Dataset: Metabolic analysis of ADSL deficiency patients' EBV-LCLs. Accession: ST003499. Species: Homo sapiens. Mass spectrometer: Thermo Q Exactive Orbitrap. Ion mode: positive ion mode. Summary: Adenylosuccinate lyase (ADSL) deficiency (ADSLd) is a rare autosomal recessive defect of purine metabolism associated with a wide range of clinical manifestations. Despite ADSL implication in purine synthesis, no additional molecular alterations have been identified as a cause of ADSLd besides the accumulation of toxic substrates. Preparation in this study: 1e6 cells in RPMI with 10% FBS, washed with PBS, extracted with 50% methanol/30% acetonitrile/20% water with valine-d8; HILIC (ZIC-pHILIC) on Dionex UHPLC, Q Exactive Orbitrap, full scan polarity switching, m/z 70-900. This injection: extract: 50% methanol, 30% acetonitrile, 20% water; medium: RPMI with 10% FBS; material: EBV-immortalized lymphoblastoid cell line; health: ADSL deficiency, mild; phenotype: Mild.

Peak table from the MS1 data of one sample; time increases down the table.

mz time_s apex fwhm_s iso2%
111.117 311 6.9e5 229 -
194.048 311 2.6e5 32 -
200.173 311 2.3e5 81 -
244.079 311 2.1e5 68 -
240.096 311 1.7e5 24 -
182.048 311 1.4e5 27 -
358.050 311 1.4e5 65 -
174.992 311 1.2e5 39 -
183.102 311 1.2e5 72 -
140.071 311 9.8e4 11 -
251.164 311 9.5e4 28 -
200.201 311 9.4e4 42 -
221.138 311 9.1e4 129 -
188.958 311 8.8e4 70 -
118.065 311 8.1e4 16 -
237.123 311 7.9e4 63 -
128.082 311 7.6e4 14 -
432.068 311 7.5e4 84 -
133.076 311 7.5e4 65 -
252.159 311 7.5e4 42 -
222.097 311 7.4e4 25 -
208.119 311 7.4e4 51 -
173.081 311 7.3e4 13 -
152.082 311 7.3e4 18 -
188.071 313 6.4e5 19 -
194.102 313 1.1e5 20 -
212.064 313 1.1e5 42 -
274.910 314 1.5e5 58 -
296.052 315 1.5e5 44 -
261.144 315 1.1e5 64 -
186.222 315 9.0e4 89 -
175.108 315 8.2e4 38 -
124.076 315 7.7e4 39 -
234.918 316 3.3e5 66 -
188.027 316 7.6e4 52 -
256.059 319 1.5e5 68 -
178.086 319 1.3e5 28 -
159.092 319 1.2e5 22 -
171.121 319 1.1e5 22 -
140.071 319 9.3e4 15 -
170.118 320 4.4e5 28 -
187.108 320 2.4e5 27 -
199.105 320 2.2e5 16 -
74.060 320 8.6e4 85 -
273.134 320 8.4e4 42 -
151.087 320 7.9e4 43 -
179.107 320 7.9e4 56 -
133.134 321 8.8e5 18 -
168.946 321 3.3e5 71 -
98.984 321 2.8e5 27 -
205.118 326 1.8e5 32 -
134.081 326 1.2e5 43 -
296.918 326 1.0e5 47 -
362.023 326 9.1e4 56 -
520.332 326 7.4e4 19 -
318.900 328 1.0e5 48 -
139.018 329 3.7e5 155 -
98.984 329 2.5e5 15 -
128.107 329 1.1e5 82 -
187.999 329 9.2e4 23 -
222.112 329 7.8e4 30 -
127.050 330 7.3e5 29 -
112.051 330 2.0e5 28 -
244.093 330 1.7e5 18 -
288.225 330 1.3e5 77 -
174.149 330 1.0e5 25 -
261.160 330 8.6e4 28 -
103.087 332 9.4e4 80 -
175.071 332 7.2e4 19 -
266.075 333 1.2e5 18 -
180.159 333 1.1e5 77 -
344.035 334 1.7e5 100 -
214.117 334 8.1e4 28 -
273.167 335 2.4e5 9 -
360.047 335 1.1e5 68 -
204.134 337 1.6e5 23 -
239.089 337 1.1e5 58 -
280.165 338 1.7e5 65 -
226.068 338 1.3e5 72 -
250.988 338 1.3e5 77 -
172.170 338 7.8e4 62 -
348.029 338 7.6e4 14 -
204.087 339 2.3e5 65 -
134.118 339 1.4e5 30 -
217.068 339 9.5e4 22 -
155.118 339 8.5e4 62 -
611.184 339 7.8e4 81 -
284.134 340 1.2e5 32 -
406.203 340 1.2e5 81 -
181.122 340 7.7e4 68 -
126.066 342 8.9e4 56 -
684.201 343 7.2e4 11 -
258.109 343 7.2e4 16 -
157.170 344 5.1e5 229 -
191.093 344 1.7e5 77 -
130.050 344 1.6e5 23 -
158.118 344 1.5e5 38 -
200.128 344 1.0e5 76 -
161.092 344 9.0e4 72 -
333.189 344 7.5e4 59 -
173.092 345 6.8e5 35 -
126.055 345 4.6e5 291 -
122.081 345 4.2e5 206 -
98.984 345 3.5e5 29 -
111.067 345 3.3e5 226 -
279.159 345 3.1e5 228 -
113.035 345 1.1e5 24 -
111.044 345 1.0e5 80 -
105.954 345 9.4e4 65 -
430.071 345 9.1e4 66 -
170.129 345 8.4e4 63 -
89.107 345 8.2e4 63 -
165.102 345 8.1e4 14 -
236.113 345 7.6e4 10 -
261.160 345 7.5e4 19 -
180.045 347 1.5e5 77 -
102.068 347 9.0e4 26 -
212.062 347 7.1e4 16 -
570.457 348 7.6e4 15 -
158.173 348 7.1e4 52 -
267.159 349 7.9e4 42 -
295.166 350 1.4e5 101 -
199.180 350 9.4e4 9 -
123.055 352 6.6e5 40 -
152.057 352 1.8e5 16 -
199.108 352 1.2e5 35 -
146.165 352 8.5e4 63 -
211.144 352 7.3e4 20 -
125.130 353 8.7e5 8 -
174.039 353 3.5e5 14 -
185.092 353 1.6e5 92 -
215.094 353 1.4e5 15 -
220.182 353 8.6e4 101 -
155.107 353 7.8e4 19 -
118.090 353 7.7e4 13 -
126.131 354 4.0e5 9 -
149.117 354 1.1e5 87 -
168.069 354 9.1e4 34 -
395.356 354 9.0e4 77 -
761.587 354 7.1e4 13 -
214.099 355 2.7e5 47 -
126.130 355 2.2e5 6 -
206.102 355 1.9e5 34 -
125.084 355 1.4e5 89 -
212.081 355 1.1e5 21 -
130.123 355 8.5e4 13 -
131.082 355 8.2e4 82 -
316.057 355 7.9e4 10 -
145.134 355 7.4e4 48 -
556.441 355 7.3e4 19 -
72.081 357 8.7e5 18 -
203.139 357 5.9e5 25 -
166.072 357 5.2e5 18 -
212.085 357 2.9e5 45 -
212.086 357 2.6e5 21 -
196.080 357 2.2e5 31 -
212.127 357 1.5e5 9 -
118.082 357 1.3e5 13 -
212.066 357 1.1e5 8 -
143.107 357 9.6e4 30 -
226.107 357 9.0e4 35 -
171.105 357 8.7e4 57 -
202.043 357 8.6e4 16 -
188.054 358 6.6e5 16 -
126.118 358 1.1e5 14 -
247.129 358 1.1e5 69 -
154.134 358 1.0e5 11 -
132.066 358 9.8e4 91 -
162.050 358 8.8e4 9 -
118.099 358 7.7e4 10 -
356.218 359 1.7e5 21 -
760.583 359 1.6e5 16 -
95.024 359 1.4e5 48 -
159.113 361 3.1e5 20 -
365.271 361 2.8e5 19 -
276.064 361 1.8e5 19 -
220.106 361 1.5e5 18 -
252.159 361 9.0e4 39 -
168.102 361 7.7e4 29 -
215.077 361 7.3e4 8 -
126.151 362 4.4e5 10 -
126.097 362 2.8e5 5 -
126.144 362 1.7e5 16 -
212.063 362 1.2e5 6 -
546.488 362 1.1e5 88 -
212.109 362 8.9e4 20 -
126.121 363 4.8e5 9 -
126.098 363 2.4e5 21 -
176.092 363 1.6e5 36 -
288.253 363 1.4e5 10 -
302.147 363 1.0e5 11 -
199.127 363 1.0e5 14 -
365.252 363 8.2e4 18 -
126.131 364 8.4e5 13 -
210.093 364 4.8e5 21 -
126.122 364 4.4e5 20 -
126.175 364 2.7e5 14 -
317.211 364 2.3e5 14 -
381.188 364 1.2e5 18 -
357.203 364 1.2e5 6 -
312.180 364 1.2e5 5 -
264.159 364 1.0e5 6 -
403.171 364 9.7e4 5 -
119.083 364 9.1e4 19 -
172.110 364 8.9e4 24 -
103.125 366 5.1e5 20 -
454.134 366 3.6e5 23 -
79.125 366 2.9e5 21 -
228.123 366 2.5e5 31 -
198.113 366 1.6e5 90 -
147.984 366 1.5e5 8 -
456.131 366 1.4e5 19 -
412.350 366 1.2e5 9 -
540.446 366 1.1e5 72 -
229.118 366 1.1e5 15 -
113.071 366 1.1e5 9 -
211.127 366 9.1e4 9 -
392.287 366 8.0e4 13 -
452.137 367 3.6e5 25 -
508.347 367 3.3e5 21 -
224.128 367 2.7e5 23 -
337.224 367 2.0e5 20 -
240.171 367 1.5e5 33 -
212.081 367 1.5e5 7 -
438.304 367 1.4e5 9 -
366.284 367 1.3e5 15 -
143.118 367 1.2e5 6 -
140.068 367 1.2e5 18 -
170.129 367 9.6e4 7 -
227.139 367 9.5e4 9 -
170.100 368 5.3e5 19 -
212.103 368 2.0e5 30 -
169.134 368 9.5e4 10 -
126.151 369 4.8e5 10 -
212.106 369 2.6e5 48 -
126.124 369 2.0e5 10 -
126.148 369 1.6e5 15 -
401.247 369 1.2e5 10 -
365.207 369 1.2e5 9 -
212.127 369 1.2e5 9 -
394.189 369 1.1e5 10 -
520.332 369 9.0e4 15 -
151.087 369 8.2e4 9 -
215.023 369 7.7e4 15 -
126.133 371 7.7e5 8 -
191.111 371 3.2e5 82 -
203.103 371 1.8e5 39 -
306.181 371 1.7e5 24 -
107.060 371 1.2e5 10 -
194.129 371 9.9e4 6 -
215.102 371 9.4e4 35 -
140.071 371 8.8e4 9 -
786.598 371 8.7e4 18 -
158.096 371 8.3e4 10 -
89.079 372 9.7e4 14 -
165.102 372 8.9e4 23 -
211.108 372 8.0e4 24 -
538.163 372 8.0e4 13 -
98.984 373 2.4e5 5 -
126.177 373 1.3e5 13 -
212.063 373 1.2e5 8 -
248.150 373 8.7e4 10 -
194.102 374 5.2e5 21 -
139.050 374 1.4e5 14 -
537.165 374 9.7e4 20 -
252.189 374 7.4e4 7 -
244.129 376 1.6e5 25 -
252.144 376 1.4e5 13 -
98.984 377 2.1e5 6 -
181.008 377 1.4e5 18 -
212.128 377 1.1e5 15 -
198.185 377 1.1e5 12 -
86.096 378 6.9e5 9 -
215.125 378 3.0e5 13 -
88.112 378 1.8e5 14 -
120.102 378 1.7e5 10 -
95.024 378 1.6e5 11 -
122.071 378 1.4e5 11 -
109.076 378 1.3e5 11 -
107.070 378 1.3e5 8 -
349.994 378 1.3e5 8 -
185.165 379 1.7e5 19 -
206.140 379 1.4e5 6 -
171.090 379 1.1e5 9 -
130.159 382 8.1e5 16 -
160.097 382 6.1e5 21 -
116.053 382 5.9e5 9 -
148.087 382 2.3e5 10 -
129.066 382 1.8e5 5 -
294.032 382 1.1e5 8 -
442.071 383 7.0e5 35 96
273.167 383 2.6e5 24 -
98.984 383 2.1e5 5 -
168.123 383 1.7e5 13 -
329.154 383 9.0e4 8 -
112.076 383 8.2e4 16 -
165.110 383 7.1e4 9 -
116.055 384 6.7e5 8 -
217.993 384 2.8e5 13 -
277.949 386 8.5e4 11 -
192.074 387 5.8e5 16 -
80.948 387 4.1e5 38 -
333.056 387 3.1e5 9 -
193.095 387 2.6e5 15 -
297.080 387 1.1e5 19 -
158.100 388 5.2e5 29 -
498.280 388 3.4e5 24 -
311.074 388 3.0e5 6 -
275.952 388 2.4e5 15 -
91.980 388 1.0e5 20 -
481.114 388 8.5e4 13 -
116.047 389 3.1e5 14 -
138.055 389 1.1e5 20 -
445.165 391 2.7e5 16 -
101.107 391 2.0e5 23 -
71.073 391 8.4e4 20 -
194.048 392 8.8e5 24 -
115.767 392 2.5e5 19 -
446.065 392 2.4e5 18 -
201.061 392 1.3e5 18 -
253.116 393 7.7e5 19 -
203.139 393 2.9e5 9 -
139.018 393 2.7e5 13 -
275.097 393 2.4e5 16 -
196.011 393 1.1e5 20 -
84.057 393 8.7e4 26 -
335.157 394 1.9e5 14 -
157.101 394 1.2e5 30 -
309.148 396 8.7e5 23 -
198.089 396 2.3e5 7 -
154.026 396 2.1e5 16 -
157.094 396 1.2e5 24 -
136.022 398 3.6e5 189 -
119.078 399 2.3e5 25 -
98.060 399 2.0e5 20 -
214.099 401 2.8e5 14 -
713.065 401 2.8e5 13 -
715.062 401 2.2e5 14 -
156.102 401 2.0e5 23 -
395.356 401 8.7e4 16 -
116.090 402 4.1e5 30 -
711.067 402 1.7e5 16 -
446.065 402 1.7e5 9 -
310.151 402 7.9e4 8 -
196.080 404 2.5e5 19 -
428.239 404 1.5e5 16 -
215.094 404 1.4e5 29 -
512.415 404 1.4e5 9 -
270.148 406 1.4e5 9 -
116.085 407 8.4e5 5 -
292.036 407 2.3e5 16 -
94.065 407 2.3e5 21 -
253.970 407 1.9e5 34 -
349.994 407 1.6e5 15 -
275.952 407 1.4e5 10 -
212.063 407 1.2e5 4 -
537.166 407 1.1e5 9 -
366.051 408 1.7e5 13 -
306.181 408 1.1e5 18 -
198.862 408 1.1e5 9 -
277.949 408 8.2e4 8 -
82.945 409 1.2e5 6 -
255.967 409 1.2e5 11 -
139.050 409 1.1e5 10 -
196.865 409 1.0e5 5 -
133.061 409 9.7e4 8 -
351.991 411 8.6e4 10 -
443.074 411 8.2e4 11 -
284.099 411 8.0e4 13 -
335.907 411 7.7e4 8 -
536.165 412 1.8e5 43 -
102.068 412 1.1e5 15 -
79.029 412 8.1e4 20 -
214.107 412 7.5e4 5 -
123.055 413 4.6e5 62 -
185.092 413 1.6e5 20 -
167.082 413 1.5e5 13 -
364.342 413 1.4e5 34 -
483.408 413 8.0e4 19 -
153.066 413 7.9e4 27 -
100.039 413 7.8e4 24 -
130.123 413 7.7e4 16 -
283.123 413 7.6e4 23 -
231.143 414 1.2e5 19 -
296.150 414 9.3e4 47 -
226.107 414 8.5e4 27 -
294.033 414 7.4e4 13 -
150.037 414 7.1e4 14 -
171.096 416 2.7e5 20 -
128.107 416 1.3e5 28 -
229.141 416 1.2e5 11 -
248.150 416 8.5e4 38 -
365.207 416 7.9e4 35 -
168.069 416 7.5e4 6 -
117.091 416 7.5e4 18 -
182.118 416 7.5e4 27 -
173.078 416 7.2e4 10 -
215.023 416 7.1e4 23 -
90.091 417 6.4e5 59 -
282.120 417 5.6e5 21 -
